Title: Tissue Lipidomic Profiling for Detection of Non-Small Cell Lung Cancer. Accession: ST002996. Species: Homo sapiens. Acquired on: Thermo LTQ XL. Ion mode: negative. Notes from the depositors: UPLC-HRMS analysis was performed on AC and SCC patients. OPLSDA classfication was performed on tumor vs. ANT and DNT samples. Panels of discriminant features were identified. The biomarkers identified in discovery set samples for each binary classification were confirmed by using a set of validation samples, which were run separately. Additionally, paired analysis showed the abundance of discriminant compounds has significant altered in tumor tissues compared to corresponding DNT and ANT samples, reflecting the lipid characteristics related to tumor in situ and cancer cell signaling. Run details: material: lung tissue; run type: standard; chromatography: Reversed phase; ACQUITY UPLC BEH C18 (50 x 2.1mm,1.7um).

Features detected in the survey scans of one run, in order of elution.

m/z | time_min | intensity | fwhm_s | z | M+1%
341.0496 | 2.09 | 2.5e4 | 30 | - | -
455.0676 | 2.09 | 2.3e4 | 18 | - | -
539.0543 | 2.09 | 2.3e4 | 22 | - | -
178.9483 | 2.09 | 2.3e4 | 8 | - | -
258.9518 | 2.09 | 2.2e4 | 12 | - | -
266.7647 | 2.09 | 1.9e4 | 22 | - | -
168.9050 | 2.09 | 1.8e4 | 5 | - | -
166.0403 | 2.11 | 2.7e4 | 120 | - | -
238.8583 | 2.11 | 2.5e4 | 8 | - | -
295.9663 | 2.11 | 2.2e4 | 44 | - | -
135.9700 | 2.11 | 2.2e4 | 19 | - | -
228.0805 | 2.11 | 2.2e4 | 21 | - | -
415.9253 | 2.11 | 2.2e4 | 21 | - | -
273.0608 | 2.11 | 2.2e4 | 6 | - | -
129.0125 | 2.11 | 2.0e4 | 15 | - | -
290.0396 | 2.11 | 1.6e4 | 9 | - | -
134.0237 | 2.13 | 2.0e4 | 13 | - | -
331.0665 | 2.13 | 1.9e4 | 6 | - | -
112.9883 | 2.15 | 5.3e4 | 41 | - | -
146.9376 | 2.15 | 2.5e4 | 30 | - | -
172.9406 | 2.15 | 2.4e4 | 12 | - | -
221.0299 | 2.15 | 1.9e4 | 22 | - | -
221.0578 | 2.15 | 1.5e4 | 11 | - | -
247.8100 | 2.16 | 2.3e4 | 8 | - | -
226.0368 | 2.16 | 2.3e4 | 39 | - | -
158.0715 | 2.16 | 2.2e4 | 27 | - | -
182.9881 | 2.16 | 2.2e4 | 12 | - | -
148.0143 | 2.16 | 2.2e4 | 52 | - | -
186.1129 | 2.16 | 2.1e4 | 61 | - | -
141.8671 | 2.16 | 1.9e4 | 18 | - | -
219.0513 | 2.16 | 1.7e4 | 20 | - | -
187.0255 | 2.18 | 2.9e4 | 35 | - | -
123.0552 | 2.18 | 2.6e4 | 67 | - | -
225.9085 | 2.18 | 2.4e4 | 27 | - | -
187.0507 | 2.18 | 2.4e4 | 5 | - | -
387.0106 | 2.18 | 2.3e4 | 40 | - | -
1079.6393 | 2.18 | 2.2e4 | 20 | - | -
581.0518 | 2.18 | 2.1e4 | 19 | - | -
200.0574 | 2.18 | 2.1e4 | 20 | - | -
379.1020 | 2.18 | 1.7e4 | 8 | - | -
217.9886 | 2.18 | 1.7e4 | 9 | - | -
220.0625 | 2.20 | 3.0e4 | 83 | - | -
340.2038 | 2.20 | 2.4e4 | 20 | - | -
215.0571 | 2.20 | 1.8e4 | 8 | - | -
724.9113 | 2.22 | 4.1e4 | 17 | - | -
190.9279 | 2.22 | 2.5e4 | 21 | - | -
205.0513 | 2.22 | 2.3e4 | 13 | - | -
541.2582 | 2.24 | 4.9e4 | 7 | - | -
700.9093 | 2.24 | 4.3e4 | 14 | - | -
366.9406 | 2.24 | 3.8e4 | 18 | - | -
257.8423 | 2.24 | 3.7e4 | 37 | - | -
187.0373 | 2.24 | 3.5e4 | 38 | - | -
182.9206 | 2.24 | 2.4e4 | 13 | - | -
171.1020 | 2.24 | 2.1e4 | 12 | - | -
127.0384 | 2.24 | 1.9e4 | 9 | - | -
180.0560 | 2.24 | 1.7e4 | 12 | - | -
362.9415 | 2.26 | 5.6e4 | 8 | - | -
648.9151 | 2.26 | 5.1e4 | 8 | - | -
294.1796 | 2.26 | 4.8e4 | 7 | - | -
523.2531 | 2.26 | 4.4e4 | 8 | - | -
445.2760 | 2.26 | 4.2e4 | 8 | - | -
396.8917 | 2.26 | 3.9e4 | 24 | - | -
455.3195 | 2.26 | 3.2e4 | 7 | - | -
534.9235 | 2.26 | 3.2e4 | 28 | - | -
517.3560 | 2.26 | 2.9e4 | 6 | - | -
160.0144 | 2.26 | 2.9e4 | 353 | - | -
674.9139 | 2.26 | 2.6e4 | 6 | - | -
309.1745 | 2.26 | 2.6e4 | 50 | - | -
407.1697 | 2.26 | 2.5e4 | 6 | - | -
558.9252 | 2.26 | 2.5e4 | 11 | - | -
201.0414 | 2.26 | 2.5e4 | 68 | - | -
168.9050 | 2.26 | 2.4e4 | 32 | - | -
178.0616 | 2.26 | 2.3e4 | 15 | - | -
213.0776 | 2.26 | 2.2e4 | 15 | - | -
280.9973 | 2.26 | 2.1e4 | 43 | - | -
198.0779 | 2.26 | 1.9e4 | 21 | - | -
120.0444 | 2.26 | 1.8e4 | 8 | - | -
208.0260 | 2.26 | 1.4e4 | 13 | - | -
546.3700 | 2.28 | 3.9e4 | 5 | - | -
187.8605 | 2.28 | 3.8e4 | 72 | - | -
326.8661 | 2.28 | 3.4e4 | 37 | - | -
403.3073 | 2.28 | 2.7e4 | 6 | - | -
289.9372 | 2.28 | 2.7e4 | 22 | - | -
367.9070 | 2.28 | 2.1e4 | 9 | - | -
518.1429 | 2.30 | 4.8e4 | 7 | - | -
255.0724 | 2.30 | 2.9e4 | 89 | - | -
520.1406 | 2.30 | 2.9e4 | 8 | - | -
315.7345 | 2.30 | 1.9e4 | 9 | - | -
166.0139 | 2.32 | 2.4e4 | 54 | - | -
185.9682 | 2.32 | 2.4e4 | 76 | - | -
471.1305 | 2.32 | 2.3e4 | 39 | - | -
235.9261 | 2.34 | 3.9e4 | 87 | - | -
471.0666 | 2.34 | 3.2e4 | 46 | - | -
151.0504 | 2.34 | 2.8e4 | 97 | - | -
225.7958 | 2.34 | 2.8e4 | 13 | - | -
144.0445 | 2.34 | 2.4e4 | 8 | - | -
190.0617 | 2.34 | 2.3e4 | 43 | - | -
127.0377 | 2.34 | 2.1e4 | 11 | - | -
168.9887 | 2.34 | 2.0e4 | 19 | - | -
122.0429 | 2.34 | 1.9e4 | 15 | - | -
